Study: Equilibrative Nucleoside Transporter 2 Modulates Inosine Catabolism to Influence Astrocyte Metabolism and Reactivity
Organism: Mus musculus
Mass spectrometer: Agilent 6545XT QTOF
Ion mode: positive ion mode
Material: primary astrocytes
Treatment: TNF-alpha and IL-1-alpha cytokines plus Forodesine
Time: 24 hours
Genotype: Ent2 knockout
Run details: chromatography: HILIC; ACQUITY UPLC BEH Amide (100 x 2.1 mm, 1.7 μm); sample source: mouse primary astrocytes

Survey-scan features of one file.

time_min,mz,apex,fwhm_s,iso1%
1.40,157.169,3.9e2,11,-
1.40,163.148,3.5e2,2,-
1.41,85.910,4.7e2,63,-
1.42,97.065,1.4e3,11,-
1.42,425.362,4.3e2,9,-
1.42,211.132,3.8e2,9,-
1.42,141.065,3.3e2,5,-
1.42,271.074,3.2e2,4,-
1.42,327.179,3.0e2,2,-
1.43,191.071,1.2e3,5,-
1.43,139.051,4.5e2,10,-
1.43,195.100,4.2e2,6,-
1.43,124.025,3.8e2,12,-
1.43,141.091,3.7e2,10,-
1.43,94.065,3.4e2,6,-
1.43,250.987,3.3e2,6,-
1.43,200.095,1.4e3,14,-
1.43,74.060,1.2e3,6,-
1.43,288.217,7.3e2,3,-
1.43,174.044,6.8e2,4,-
1.43,276.977,4.3e2,4,-
1.43,391.284,3.9e2,9,-
1.43,355.041,3.8e2,2,-
1.43,239.127,3.2e2,8,-
1.43,202.106,2.9e2,3,-
1.43,154.086,2.7e2,3,-
1.44,111.044,1.3e3,5,-
1.44,131.038,4.8e2,3,-
1.44,228.194,4.0e2,10,-
1.44,251.982,3.9e2,4,-
1.44,269.059,3.5e2,3,-
1.45,86.060,1.4e3,12,-
1.45,225.132,4.9e2,11,-
1.45,155.070,4.7e2,17,-
1.45,336.974,4.2e2,4,-
1.45,404.087,3.8e2,2,-
1.45,135.082,3.1e2,3,-
1.46,153.091,5.1e2,10,-
1.46,421.328,4.6e2,16,-
1.46,383.989,4.5e2,3,-
1.46,117.110,3.9e2,9,-
1.46,116.071,3.8e2,7,-
1.46,252.157,3.7e2,3,-
1.46,70.066,3.4e2,6,-
1.46,99.055,2.8e2,4,-
1.47,368.015,1.6e3,4,-
1.47,104.071,1.1e3,10,-
1.47,283.949,9.4e2,4,-
1.47,212.165,8.3e2,3,-
1.47,371.264,7.3e2,3,-
1.47,139.075,7.0e2,11,-
1.47,308.138,4.4e2,4,-
1.47,82.998,3.7e2,3,-
1.47,166.086,3.3e2,10,-
1.48,103.086,1.0e3,21,-
1.48,147.047,4.7e2,4,-
1.48,211.120,4.4e2,3,-
1.48,54.034,3.5e2,3,-
1.48,258.180,3.2e2,3,-
1.48,132.102,9.3e2,12,-
1.48,241.030,6.0e2,7,-
1.48,126.056,4.1e2,5,-
1.50,88.076,4.8e2,13,-
1.50,393.247,4.8e2,4,-
1.50,73.085,3.4e2,8,-
1.50,322.950,3.4e2,4,-
1.51,300.968,1.5e3,6,-
1.51,306.976,4.0e2,6,-
1.52,263.012,7.2e2,6,-
1.53,316.942,2.9e2,5,-
1.55,159.007,5.1e2,9,-
1.55,213.032,4.6e2,10,-
1.57,143.030,5.3e2,9,-
1.58,113.115,4.2e2,5,-
1.59,70.065,3.6e2,3,-
1.63,160.901,9.1e2,20,-
1.64,99.055,4.4e2,5,-
1.65,111.055,5.2e2,15,-
1.65,118.122,2.6e2,3,-
1.66,127.086,3.0e2,3,-
1.67,84.045,1.4e3,10,-
1.67,168.065,7.4e2,8,-
1.67,94.064,4.1e2,3,-
1.67,95.060,3.2e2,7,-
1.67,113.115,2.9e2,5,-
1.68,149.082,4.1e2,7,-
1.68,80.050,1.3e3,7,-
1.68,130.086,6.5e2,19,-
1.68,110.059,4.2e2,12,-
1.69,92.024,1.4e3,8,-
1.69,199.983,5.3e2,17,-
1.70,222.112,4.4e2,16,-
1.70,127.075,4.0e2,5,-
1.70,98.060,3.7e2,12,-
1.71,229.100,5.8e2,10,-
1.72,77.038,8.5e2,18,-
1.72,79.054,6.9e2,15,-
1.72,250.891,3.8e2,15,-
1.73,110.071,6.1e2,15,-
1.73,75.092,2.9e2,2,-
1.73,134.060,2.7e2,3,-
1.74,144.011,3.1e2,9,-
1.75,265.002,3.1e2,8,-
1.76,82.997,3.4e2,8,-
1.77,105.954,5.2e2,14,-
1.77,132.102,3.5e2,8,-
1.77,197.103,4.8e2,4,-
1.77,196.169,4.4e2,20,-
1.77,241.002,3.9e2,12,-
1.78,201.102,1.3e3,14,-
1.78,121.101,6.1e2,16,-
1.78,142.122,5.2e2,19,-
1.78,312.976,3.5e2,16,-
1.79,98.975,1.3e3,40,-
1.79,85.040,9.0e2,2,-
1.79,317.200,5.7e2,3,-
1.79,169.133,3.5e2,7,-
1.80,96.080,5.0e2,17,-
1.80,225.131,4.3e2,18,-
1.80,112.095,3.8e2,22,-
1.81,448.011,1.3e3,7,26
1.81,103.955,1.1e3,13,-
1.81,124.076,6.9e2,12,-
1.81,108.081,3.7e2,4,-
1.81,251.982,3.6e2,12,-
1.82,167.107,8.1e2,15,-
1.82,104.107,6.8e2,59,-
1.82,124.025,4.9e2,15,-
1.82,370.106,3.9e2,8,-
1.82,234.917,3.7e2,8,-
1.82,223.977,7.8e2,13,-
1.82,95.086,6.8e2,17,-
1.82,122.043,5.8e2,10,-
1.82,86.070,4.4e2,7,-
1.82,199.192,3.3e2,3,-
1.83,110.096,8.9e2,10,-
1.83,183.102,5.3e2,15,-
1.83,239.127,3.3e2,9,-
1.84,139.050,1.3e3,9,-
1.84,226.082,9.7e2,9,-
1.84,198.197,8.3e2,4,-
1.84,83.085,6.3e2,6,-
1.84,175.001,4.9e2,5,-
1.84,157.086,4.5e2,7,-
1.84,157.169,4.5e2,18,-
1.84,75.092,4.1e2,3,-
1.84,211.134,3.9e2,11,-
1.84,226.180,3.2e2,6,-
1.84,88.076,2.7e2,4,-
1.85,70.065,7.0e2,9,-
1.85,196.144,6.2e2,7,-
1.85,55.054,6.0e2,10,-
1.85,93.070,5.1e2,17,-
1.85,166.086,3.2e2,4,-
1.86,122.081,1.5e3,6,-
1.86,123.081,1.4e3,16,-
1.86,100.113,7.4e2,5,-
1.86,247.074,6.5e2,11,-
1.86,155.070,5.6e2,10,-
1.86,290.123,3.9e2,6,-
1.86,195.137,3.8e2,15,-
1.87,97.065,1.4e3,16,-
1.87,86.060,1.3e3,15,-
1.87,93.044,1.3e3,10,-
1.87,376.183,8.6e2,4,-
1.87,113.060,7.8e2,15,-
1.87,118.122,5.5e2,5,-
1.87,228.194,4.9e2,15,-
1.87,155.107,4.4e2,12,-
1.87,85.028,4.0e2,11,-
1.87,253.061,5.7e2,2,-
1.87,128.071,5.2e2,14,-
1.87,287.142,4.8e2,5,-
1.87,141.091,4.7e2,15,-
1.87,330.057,3.7e2,2,-
1.87,99.055,3.6e2,5,-
1.87,123.117,3.4e2,13,-
1.87,493.398,3.2e2,2,-
1.88,103.086,1.5e3,7,-
1.88,231.080,1.4e3,4,-
1.88,239.015,1.4e3,7,-
1.88,104.071,1.0e3,7,-
1.88,80.948,8.6e2,3,-
1.88,213.068,7.8e2,4,-
1.88,96.922,7.6e2,2,-
1.88,240.101,5.1e2,6,-
1.88,189.073,4.5e2,3,-
1.88,112.076,4.3e2,6,-
1.88,114.893,4.1e2,2,-
1.89,94.040,1.4e3,6,-
1.89,272.185,9.9e2,7,-
1.89,129.102,9.9e2,4,-
1.89,182.031,8.9e2,11,-
1.89,427.377,7.3e2,13,-
1.89,99.044,7.2e2,15,-
1.89,399.346,6.8e2,12,-
1.89,391.284,6.7e2,7,-
1.89,120.020,6.7e2,4,-
1.89,159.059,4.6e2,5,-
1.89,181.123,4.6e2,14,-
1.89,250.987,4.1e2,7,-
1.89,158.028,3.5e2,6,-
1.89,116.053,3.2e2,6,-
1.90,149.024,1.6e3,2,-
1.90,141.010,1.2e3,3,-
1.90,118.066,1.1e3,3,-
1.90,91.054,8.4e2,10,-
1.90,181.999,8.1e2,2,-
1.90,244.011,8.0e2,6,-
1.90,183.996,7.4e2,3,-
1.90,112.895,7.4e2,2,-
1.90,225.035,6.9e2,3,-
1.90,183.021,6.8e2,3,-
1.90,101.060,6.7e2,14,-
1.90,169.086,6.6e2,11,-
1.90,425.362,6.3e2,6,-
1.90,153.091,5.6e2,13,-
1.90,207.025,5.3e2,4,-
1.90,193.994,4.4e2,3,-
1.90,343.006,4.3e2,2,-
1.91,444.056,9.7e2,4,-
1.91,713.064,9.7e2,4,-
1.91,165.010,8.9e2,3,-
1.91,711.067,8.6e2,3,-
1.91,185.165,7.0e2,5,-
1.91,497.059,5.5e2,5,-
1.91,395.047,4.3e2,4,-
1.92,446.052,1.2e3,5,-
1.92,391.053,1.0e3,6,-
1.92,499.056,9.6e2,4,-
1.92,715.062,8.5e2,4,-
1.92,448.050,7.4e2,4,-
1.92,709.071,4.5e2,3,-
1.92,389.056,4.2e2,5,-
1.92,339.048,3.0e2,6,-
1.92,717.059,4.1e2,4,-
1.93,501.053,5.4e2,5,-
1.93,552.057,5.4e2,10,-
1.94,393.050,9.7e2,7,-
1.95,1190.090,3.2e2,9,-
2.00,1198.079,3.5e2,9,-
2.00,85.910,3.2e2,3,-
2.02,73.034,4.1e2,10,-
2.03,126.037,6.8e2,13,-
2.03,1194.085,5.7e2,11,-
2.03,1192.088,5.1e2,11,-
2.04,1196.082,4.9e2,11,-
2.05,124.041,9.3e2,13,-
2.05,553.057,4.1e2,9,-
2.05,69.114,3.1e2,6,-
2.06,141.067,1.4e3,14,-
2.07,181.037,1.4e3,13,-
2.07,71.037,1.1e3,14,-
2.07,90.061,1.1e3,12,-
2.07,107.087,1.0e3,14,-
2.07,249.070,3.4e2,12,-
2.07,230.046,1.3e3,14,-
2.07,143.063,1.0e3,13,-
2.07,194.070,7.1e2,12,-
2.07,196.067,7.0e2,14,-
2.07,234.040,6.7e2,14,-
2.08,283.050,1.6e3,13,-
2.08,336.052,1.1e3,14,-
2.08,289.040,6.6e2,12,-
2.09,246.170,4.7e2,4,-
2.10,342.044,7.6e2,14,-
2.10,200.042,3.2e2,2,-
2.11,290.002,9.3e2,5,-
2.11,110.045,8.0e2,4,-
2.11,358.978,4.3e2,2,-
2.11,57.043,2.5e2,3,-
2.12,343.005,8.5e2,5,-
2.12,233.004,8.3e2,3,-
2.12,291.999,7.4e2,4,-
2.12,345.001,6.9e2,4,-
2.12,288.005,6.7e2,5,-
2.12,199.970,5.4e2,5,-
2.12,235.002,4.9e2,4,-
2.12,95.023,2.6e2,2,-
2.12,149.024,1.6e3,8,-
2.12,83.911,1.4e3,24,-
2.12,85.910,6.3e2,26,-
2.12,236.999,6.3e2,4,-
2.12,137.097,5.9e2,4,-
2.12,93.019,4.6e2,4,-
2.12,185.993,4.6e2,5,-
2.12,446.258,4.5e2,4,-
2.12,202.928,4.3e2,4,-
2.12,181.123,4.1e2,18,-
2.12,341.008,4.0e2,3,-
2.12,346.999,3.1e2,3,-
2.13,95.086,1.0e3,21,-
2.13,186.954,7.8e2,4,-
2.13,121.101,7.4e2,23,-
2.13,188.951,7.1e2,4,-
2.13,78.985,7.1e2,8,-
2.13,123.117,5.3e2,20,-
2.13,197.973,4.3e2,5,-
2.13,154.086,4.1e2,18,-
2.13,274.085,4.0e2,3,-
2.14,136.062,1.5e3,14,-
2.14,399.347,9.5e2,18,-
2.14,112.895,8.8e2,10,-
2.14,314.091,7.7e2,6,-
2.14,427.377,7.7e2,17,-
2.14,125.071,7.0e2,21,-
2.14,96.922,6.9e2,14,-
2.14,204.925,4.5e2,4,-
2.14,81.913,4.2e2,8,-
2.14,82.945,3.9e2,8,-
2.14,185.118,3.5e2,3,-
2.14,114.893,3.4e2,8,-
2.14,347.960,3.4e2,3,-
2.14,127.112,3.0e2,3,-
2.15,637.384,1.1e3,6,37
2.15,80.948,8.8e2,11,-
2.15,425.362,4.9e2,19,-
2.15,124.076,4.6e2,6,-
2.15,313.096,3.9e2,4,-
2.15,108.044,3.8e2,11,-
2.15,106.066,3.4e2,19,-
2.15,115.001,2.5e2,2,-
2.16,281.189,6.4e2,6,-
2.16,195.138,5.2e2,18,-
2.16,100.058,4.3e2,5,-
2.16,82.914,2.7e2,3,-
2.17,81.070,1.1e3,20,-
2.17,109.064,7.3e2,4,-
2.17,402.233,5.4e2,5,-
2.17,182.081,5.3e2,20,-
2.17,216.032,4.7e2,12,-
2.17,109.101,7.7e2,21,-
2.17,112.022,3.5e2,4,-
2.17,179.106,3.5e2,7,-
2.17,695.342,3.1e2,3,-
2.17,149.096,3.0e2,5,-
2.18,170.044,9.7e2,6,-
2.18,169.086,7.0e2,20,-
2.18,90.038,5.7e2,7,-
2.18,96.056,4.3e2,7,-
2.18,151.113,3.7e2,6,-
2.18,112.076,3.5e2,3,-
2.18,288.289,3.3e2,23,-
2.18,237.193,3.1e2,7,-
2.19,56.049,1.6e3,5,-
2.19,105.001,1.5e3,5,-
2.19,126.001,1.5e3,6,-
2.19,86.990,1.3e3,4,-
2.19,73.011,1.2e3,5,-
2.19,102.055,1.1e3,6,-
2.19,183.076,8.6e2,6,-
2.19,156.048,6.0e2,7,-
2.19,80.050,5.4e2,9,-
2.19,139.093,5.1e2,4,-
2.19,179.079,5.1e2,3,-
2.19,139.032,4.8e2,3,-
2.19,144.011,4.6e2,7,-
2.19,210.050,4.3e2,4,-
2.19,250.986,3.4e2,8,-
2.20,107.049,1.4e3,6,-
2.20,70.065,1.3e3,9,-
2.20,79.054,1.1e3,9,-
2.20,85.028,1.1e3,10,-
2.20,119.035,8.9e2,12,-
2.20,239.186,6.9e2,8,-
2.20,157.043,6.5e2,6,-
2.20,243.040,6.5e2,4,-
2.20,171.059,6.4e2,5,-
2.20,57.034,4.1e2,10,-
2.20,98.006,3.5e2,2,-
2.20,71.086,3.4e2,7,-
2.20,181.086,3.0e2,4,-
2.21,216.116,1.6e3,7,-
2.21,131.049,9.0e2,6,-
2.21,239.046,7.2e2,5,-
2.21,358.206,5.6e2,5,-
2.21,341.180,5.3e2,5,-
2.21,199.091,5.2e2,7,-
2.21,89.042,5.0e2,8,-
2.21,121.064,5.0e2,13,-
2.21,190.016,4.3e2,5,-
2.21,149.059,4.1e2,5,-
2.22,91.054,8.9e2,8,-
2.22,55.054,6.0e2,18,-
2.22,128.070,5.9e2,20,-
2.22,94.040,4.6e2,17,-
2.22,142.122,3.9e2,20,-
2.22,121.040,3.8e2,14,-
2.22,96.045,3.4e2,4,-
2.22,147.169,2.9e2,5,-
2.22,93.070,1.1e3,13,-
2.22,101.060,8.3e2,20,-
2.22,83.050,4.1e2,11,-
2.22,143.078,2.7e2,3,-
2.22,87.044,2.5e2,3,-
2.23,247.074,1.3e3,7,-
2.23,223.977,1.0e3,20,-
2.23,269.088,9.3e2,15,-
2.23,297.154,7.3e2,7,-
2.24,147.988,1.6e3,5,-
